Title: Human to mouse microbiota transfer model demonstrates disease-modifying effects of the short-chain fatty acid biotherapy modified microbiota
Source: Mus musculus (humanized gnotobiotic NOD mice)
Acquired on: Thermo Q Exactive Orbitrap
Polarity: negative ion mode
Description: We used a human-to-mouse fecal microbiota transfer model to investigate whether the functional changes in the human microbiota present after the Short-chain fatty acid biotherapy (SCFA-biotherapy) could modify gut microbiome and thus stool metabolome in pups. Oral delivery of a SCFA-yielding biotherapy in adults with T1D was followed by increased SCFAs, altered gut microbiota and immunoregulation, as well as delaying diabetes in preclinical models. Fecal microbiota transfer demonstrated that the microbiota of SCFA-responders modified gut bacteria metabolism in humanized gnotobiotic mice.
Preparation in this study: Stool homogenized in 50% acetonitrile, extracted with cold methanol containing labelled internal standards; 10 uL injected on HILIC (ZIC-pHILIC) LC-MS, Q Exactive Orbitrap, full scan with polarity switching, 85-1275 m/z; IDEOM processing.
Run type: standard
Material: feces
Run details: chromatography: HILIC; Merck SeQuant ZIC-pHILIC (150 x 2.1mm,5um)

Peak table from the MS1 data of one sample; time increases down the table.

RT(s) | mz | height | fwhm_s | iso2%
649 | 521.981 | 4.1e4 | 19 | -
649 | 142.521 | 3.7e4 | 21 | -
649 | 594.971 | 3.7e4 | 12 | -
649 | 329.085 | 3.4e4 | 19 | -
649 | 536.293 | 3.2e4 | 19 | -
650 | 500.000 | 1.7e5 | 18 | -
650 | 268.094 | 1.5e5 | 16 | -
650 | 289.075 | 6.3e4 | 17 | -
650 | 266.051 | 4.9e4 | 16 | -
650 | 350.048 | 4.1e4 | 16 | -
650 | 511.401 | 3.4e4 | 16 | -
651 | 246.017 | 1.8e5 | 21 | -
651 | 711.928 | 7.9e4 | 19 | -
651 | 599.950 | 6.0e4 | 16 | -
651 | 1007.834 | 4.8e4 | 13 | -
651 | 645.981 | 4.2e4 | 17 | -
651 | 553.389 | 3.7e4 | 21 | -
651 | 542.400 | 3.4e4 | 22 | -
651 | 332.061 | 3.2e4 | 13 | -
652 | 583.982 | 1.6e5 | 17 | -
652 | 605.964 | 1.2e5 | 18 | -
652 | 667.963 | 6.8e4 | 19 | -
652 | 305.063 | 6.1e4 | 19 | -
652 | 458.418 | 5.4e4 | 11 | -
652 | 493.984 | 4.8e4 | 16 | -
652 | 715.471 | 3.9e4 | 21 | -
653 | 689.946 | 1.4e5 | 18 | -
653 | 478.018 | 1.1e5 | 18 | -
653 | 447.426 | 8.7e4 | 16 | -
653 | 500.409 | 7.8e4 | 17 | -
653 | 372.053 | 7.6e4 | 17 | -
653 | 562.000 | 7.3e4 | 16 | -
653 | 503.415 | 6.9e4 | 17 | -
653 | 368.056 | 5.2e4 | 14 | -
653 | 537.288 | 4.3e4 | 20 | -
653 | 533.186 | 3.6e4 | 9 | -
653 | 103.015 | 3.4e4 | 266 | -
653 | 817.887 | 3.3e4 | 16 | -
653 | 206.082 | 3.2e4 | 15 | -
653 | 497.401 | 3.2e4 | 10 | -
654 | 434.028 | 1.7e5 | 19 | -
654 | 150.042 | 7.9e4 | 16 | -
654 | 456.036 | 7.3e4 | 15 | -
654 | 481.434 | 5.4e4 | 18 | -
654 | 172.024 | 4.9e4 | 18 | -
654 | 705.914 | 4.3e4 | 20 | -
654 | 714.475 | 4.1e4 | 28 | -
654 | 541.990 | 4.0e4 | 8 | -
654 | 394.443 | 3.8e4 | 21 | -
654 | 577.149 | 3.3e4 | 10 | -
655 | 266.060 | 8.2e4 | 15 | -
655 | 450.434 | 8.1e4 | 21 | -
655 | 751.944 | 3.6e4 | 16 | -
655 | 416.017 | 3.6e4 | 19 | -
655 | 555.167 | 3.5e4 | 9 | -
655 | 187.025 | 3.3e4 | 15 | -
657 | 713.474 | 9.4e4 | 40 | -
657 | 266.137 | 5.2e4 | 11 | -
657 | 412.045 | 3.8e4 | 17 | -
657 | 439.442 | 3.8e4 | 20 | -
657 | 266.035 | 3.5e4 | 9 | -
657 | 154.947 | 3.2e4 | 68 | -
658 | 125.024 | 1.3e5 | 13 | -
658 | 534.414 | 3.8e4 | 20 | -
658 | 576.405 | 3.2e4 | 18 | -
659 | 98.967 | 1.7e5 | 44 | -
659 | 144.971 | 4.4e4 | 28 | -
661 | 178.815 | 5.2e4 | 54 | -
662 | 202.035 | 5.3e4 | 15 | -
663 | 130.087 | 3.3e4 | 30 | -
664 | 100.979 | 4.5e4 | 18 | -
666 | 100.976 | 3.6e4 | 23 | -
666 | 316.045 | 9.6e4 | 312 | -
666 | 100.980 | 3.5e4 | 9 | -
667 | 617.775 | 3.3e4 | 27 | -
667 | 696.776 | 3.3e4 | 43 | -
669 | 841.710 | 3.3e4 | 14 | -
670 | 260.093 | 7.6e4 | 12 | -
670 | 144.971 | 3.7e4 | 6 | -
670 | 261.137 | 3.3e4 | 48 | -
670 | 184.061 | 3.1e4 | 95 | -
671 | 183.030 | 1.3e5 | 16 | -
671 | 100.993 | 5.8e4 | 21 | -
672 | 629.785 | 6.5e4 | 17 | -
672 | 398.862 | 3.2e4 | 26 | -
675 | 726.747 | 3.6e4 | 24 | -
675 | 610.824 | 3.4e4 | 21 | -
676 | 640.782 | 8.2e4 | 10 | -
677 | 376.867 | 3.4e4 | 13 | -
679 | 858.701 | 4.4e4 | 89 | -
679 | 93.045 | 3.5e4 | 10 | -
679 | 170.082 | 3.4e4 | 16 | -
679 | 459.857 | 3.3e4 | 5 | -
679 | 732.743 | 3.1e4 | 12 | -
680 | 515.850 | 3.7e4 | 49 | -
681 | 587.801 | 4.9e4 | 33 | -
681 | 144.971 | 4.0e4 | 6 | -
681 | 142.051 | 3.8e4 | 44 | -
681 | 384.875 | 3.3e4 | 26 | -
681 | 504.859 | 3.2e4 | 47 | -
683 | 844.722 | 4.6e4 | 23 | -
683 | 646.777 | 4.4e4 | 47 | -
683 | 796.721 | 4.3e4 | 30 | -
685 | 171.066 | 1.2e5 | 13 | -
685 | 100.978 | 6.5e4 | 17 | -
685 | 406.870 | 3.6e4 | 32 | -
686 | 100.990 | 1.0e5 | 7 | -
686 | 758.753 | 4.5e4 | 43 | -
687 | 273.917 | 3.6e4 | 15 | -
690 | 348.036 | 1.3e5 | 23 | -
690 | 557.841 | 3.5e4 | 6 | -
690 | 148.970 | 3.5e4 | 17 | -
690 | 345.879 | 3.5e4 | 54 | -
690 | 752.736 | 3.4e4 | 43 | -
690 | 381.870 | 3.4e4 | 39 | -
690 | 179.044 | 3.2e4 | 26 | -
691 | 113.072 | 2.1e5 | 29 | -
691 | 652.786 | 8.9e4 | 162 | -
691 | 167.932 | 7.0e4 | 75 | -
691 | 313.909 | 5.9e4 | 16 | -
691 | 379.882 | 5.7e4 | 20 | -
691 | 123.989 | 5.0e4 | 20 | -
691 | 419.874 | 4.1e4 | 16 | -
691 | 420.876 | 3.6e4 | 25 | -
692 | 100.973 | 6.1e4 | 15 | -
693 | 144.971 | 4.1e4 | 6 | -
693 | 485.850 | 3.7e4 | 44 | -
693 | 668.767 | 3.4e4 | 29 | -
694 | 207.945 | 6.2e4 | 16 | -
694 | 235.954 | 5.4e4 | 30 | -
694 | 617.775 | 3.6e4 | 9 | -
694 | 754.736 | 3.3e4 | 9 | -
695 | 1098.649 | 4.5e4 | 62 | -
697 | 247.918 | 4.0e4 | 26 | -
698 | 701.753 | 3.2e4 | 30 | -
699 | 353.071 | 8.7e4 | 29 | -
699 | 511.811 | 5.0e4 | 40 | -
700 | 618.806 | 3.4e4 | 17 | -
701 | 841.711 | 4.7e4 | 20 | -
701 | 505.991 | 3.3e4 | 61 | -
702 | 459.858 | 3.6e4 | 13 | -
703 | 96.988 | 6.3e4 | 87 | -
703 | 100.978 | 5.5e4 | 10 | -
703 | 1114.620 | 3.4e4 | 31 | -
704 | 245.082 | 7.9e4 | 32 | -
704 | 289.038 | 3.7e4 | 19 | -
704 | 419.934 | 3.4e4 | 7 | -
704 | 417.018 | 3.3e4 | 35 | -
705 | 679.762 | 3.4e4 | 17 | -
705 | 247.082 | 3.2e4 | 13 | -
705 | 408.942 | 3.3e4 | 8 | -
706 | 351.046 | 3.5e4 | 33 | -
706 | 212.075 | 3.5e4 | 141 | -
707 | 311.054 | 2.0e5 | 30 | -
707 | 629.902 | 3.3e4 | 63 | -
707 | 326.052 | 3.2e4 | 31 | -
708 | 439.000 | 3.5e4 | 31 | -
708 | 799.729 | 3.4e4 | 46 | -
709 | 167.058 | 1.2e5 | 318 | -
709 | 346.921 | 6.3e4 | 12 | -
709 | 100.978 | 4.9e4 | 9 | -
711 | 325.048 | 1.6e5 | 28 | -
711 | 147.017 | 1.1e5 | 14 | -
711 | 291.077 | 1.0e5 | 30 | -
711 | 464.910 | 4.9e4 | 11 | -
712 | 379.907 | 7.8e4 | 8 | -
712 | 432.889 | 6.7e4 | 9 | -
712 | 327.046 | 5.4e4 | 28 | -
712 | 187.010 | 3.7e4 | 11 | -
713 | 931.692 | 3.6e4 | 59 | -
713 | 252.982 | 3.3e4 | 9 | -
713 | 358.946 | 3.2e4 | 11 | -
714 | 398.938 | 3.9e4 | 12 | -
714 | 970.682 | 3.9e4 | 61 | -
714 | 626.780 | 3.6e4 | 27 | -
714 | 808.753 | 3.3e4 | 10 | -
715 | 326.925 | 6.0e4 | 10 | -
715 | 399.903 | 5.3e4 | 17 | -
716 | 415.115 | 3.6e4 | 11 | -
716 | 419.934 | 3.2e4 | 14 | -
717 | 168.973 | 3.4e4 | 106 | -
717 | 265.148 | 3.4e4 | 134 | -
719 | 149.045 | 7.5e4 | 29 | -
721 | 796.719 | 3.9e4 | 22 | -
721 | 679.761 | 3.9e4 | 39 | -
722 | 167.082 | 8.9e4 | 302 | -
722 | 791.740 | 4.4e4 | 36 | -
722 | 723.739 | 3.6e4 | 39 | -
723 | 355.873 | 1.6e5 | 200 | -
726 | 319.036 | 1.7e5 | 71 | -
726 | 621.813 | 4.0e4 | 38 | -
726 | 157.004 | 3.7e4 | 11 | -
726 | 565.825 | 3.7e4 | 33 | -
726 | 557.842 | 3.5e4 | 31 | -
727 | 100.974 | 7.7e4 | 18 | -
727 | 515.849 | 3.9e4 | 58 | -
727 | 316.968 | 3.6e4 | 10 | -
727 | 671.788 | 3.2e4 | 7 | -
727 | 144.956 | 3.2e4 | 10 | -
728 | 632.794 | 8.7e4 | 22 | -
